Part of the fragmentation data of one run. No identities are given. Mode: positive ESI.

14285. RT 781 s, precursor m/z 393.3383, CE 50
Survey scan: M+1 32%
#m/z	rel. int. [%]
86.075	14
250.160	21
251.167	17
320.127	16
322.251	100

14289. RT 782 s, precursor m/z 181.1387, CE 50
#m/z	rel. int. [%]
61.059	39
74.078	100
75.063	3
76.094	4
117.104	3
121.087	26
135.114	11
164.113	7
181.139	31

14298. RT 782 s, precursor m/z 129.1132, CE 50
#m/z	rel. int. [%]
70.065	100
83.901	25
92.905	28
112.100	90

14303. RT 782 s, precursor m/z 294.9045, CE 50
#m/z	rel. int. [%]
56.218	67
109.219	74
130.098	79
174.811	80
205.282	100
212.653	76
222.667	66
271.179	87

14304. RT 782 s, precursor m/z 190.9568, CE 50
#m/z	rel. int. [%]
108.904	100
111.648	48
121.217	48
140.604	48
178.818	46

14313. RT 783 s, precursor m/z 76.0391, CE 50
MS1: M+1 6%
#m/z	rel. int. [%]
50.633	68
67.440	77
76.040	100

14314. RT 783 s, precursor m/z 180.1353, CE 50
#m/z	rel. int. [%]
46.067	14
52.083	13
61.059	40
73.075	100
74.079	49
120.084	23
180.136	34

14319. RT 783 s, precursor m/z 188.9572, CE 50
#m/z	rel. int. [%]
53.494	36
54.375	40
84.081	63
86.725	40
106.905	100

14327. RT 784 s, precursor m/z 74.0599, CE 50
#m/z	rel. int. [%]
46.065	100
74.060	9

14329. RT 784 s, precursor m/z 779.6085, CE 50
#m/z	rel. int. [%]
580.364	89
603.546	100
660.476	97
766.397	88

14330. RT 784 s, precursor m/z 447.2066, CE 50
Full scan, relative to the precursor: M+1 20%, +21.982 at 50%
#m/z	rel. int. [%]
56.127	53
62.279	55
99.654	54
107.498	53
109.790	66
125.838	52
175.119	100

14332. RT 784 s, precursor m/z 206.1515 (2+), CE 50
#m/z	rel. int. [%]
53.585	29
55.819	28
58.065	61
70.065	32
84.081	37
91.837	27
148.673	25
206.152	100
316.016	26

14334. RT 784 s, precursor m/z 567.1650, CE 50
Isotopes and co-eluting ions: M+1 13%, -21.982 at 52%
#m/z	rel. int. [%]
78.373	83
83.545	94
97.880	89
102.322	100
144.778	86
197.102	87

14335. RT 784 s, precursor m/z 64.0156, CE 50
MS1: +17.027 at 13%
#m/z	rel. int. [%]
42.564	100
51.735	95
58.297	86
61.218	86

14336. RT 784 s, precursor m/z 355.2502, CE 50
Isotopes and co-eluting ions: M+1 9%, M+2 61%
#m/z	rel. int. [%]
57.448	87
66.436	84
72.554	86
91.816	79
131.964	87
234.420	85
263.712	84
328.386	100

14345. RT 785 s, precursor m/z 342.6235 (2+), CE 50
#m/z	rel. int. [%]
103.397	97
139.724	93
185.098	100
464.193	92
614.566	90
650.288	95

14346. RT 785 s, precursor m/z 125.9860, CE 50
#m/z	rel. int. [%]
55.010	20
80.050	24
108.044	100
122.112	20

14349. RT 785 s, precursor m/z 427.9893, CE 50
#m/z	rel. int. [%]
104.852	100
159.020	90
178.807	94
289.267	94
408.388	93

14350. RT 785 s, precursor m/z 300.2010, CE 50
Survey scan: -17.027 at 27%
#m/z	rel. int. [%]
52.243	83
61.410	89
65.231	100
69.857	85
84.747	94
89.060	100
146.605	96

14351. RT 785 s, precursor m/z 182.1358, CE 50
#m/z	rel. int. [%]
62.056	58
74.079	100
75.076	36
80.941	29
139.123	75

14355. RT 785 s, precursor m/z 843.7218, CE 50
#m/z	rel. int. [%]
465.183	75
505.166	90
531.749	95
565.893	75
571.292	69
585.956	66
598.204	69
616.070	95
622.636	86
708.072	75
759.776	86
832.672	100

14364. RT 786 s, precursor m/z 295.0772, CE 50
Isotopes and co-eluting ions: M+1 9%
#m/z	rel. int. [%]
56.310	78
73.498	100
74.972	96
75.996	89
144.792	85
196.582	80

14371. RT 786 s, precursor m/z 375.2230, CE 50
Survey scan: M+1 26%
#m/z	rel. int. [%]
75.886	39
76.085	34
100.076	85
117.102	100
124.959	37
230.746	35
356.281	36
375.223	72

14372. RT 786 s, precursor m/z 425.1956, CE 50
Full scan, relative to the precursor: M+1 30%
#m/z	rel. int. [%]
61.047	92
68.328	97
228.419	87
315.605	100

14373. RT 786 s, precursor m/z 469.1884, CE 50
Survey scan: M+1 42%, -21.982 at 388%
#m/z	rel. int. [%]
54.668	80
69.201	100
77.682	72
117.782	78
231.149	90

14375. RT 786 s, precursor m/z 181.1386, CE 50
#m/z	rel. int. [%]
61.059	42
74.078	100
75.063	2
76.094	4
117.104	4
121.087	26
135.114	10
164.112	7
181.139	33

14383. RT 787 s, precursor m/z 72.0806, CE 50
#m/z	rel. int. [%]
55.054	34
72.081	100

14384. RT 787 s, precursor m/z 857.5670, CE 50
#m/z	rel. int. [%]
447.487	100
473.600	77
656.403	92

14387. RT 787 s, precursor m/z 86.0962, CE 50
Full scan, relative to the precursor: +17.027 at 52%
#m/z	rel. int. [%]
44.049	29
86.097	100

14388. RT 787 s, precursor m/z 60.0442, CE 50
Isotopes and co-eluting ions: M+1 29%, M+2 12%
#m/z	rel. int. [%]
42.034	2
43.018	38
60.044	100

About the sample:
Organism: Homo sapiens (uninfected)
Instrument: Thermo Orbitrap Exploris 240
This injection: material: red blood cells; health: uninfected; dose: 41 µM; time: 8 h; chromatography: HILIC; Atlantis Premier BEH Z-HILIC (100 x 2.1mm, 1.7um)
Study: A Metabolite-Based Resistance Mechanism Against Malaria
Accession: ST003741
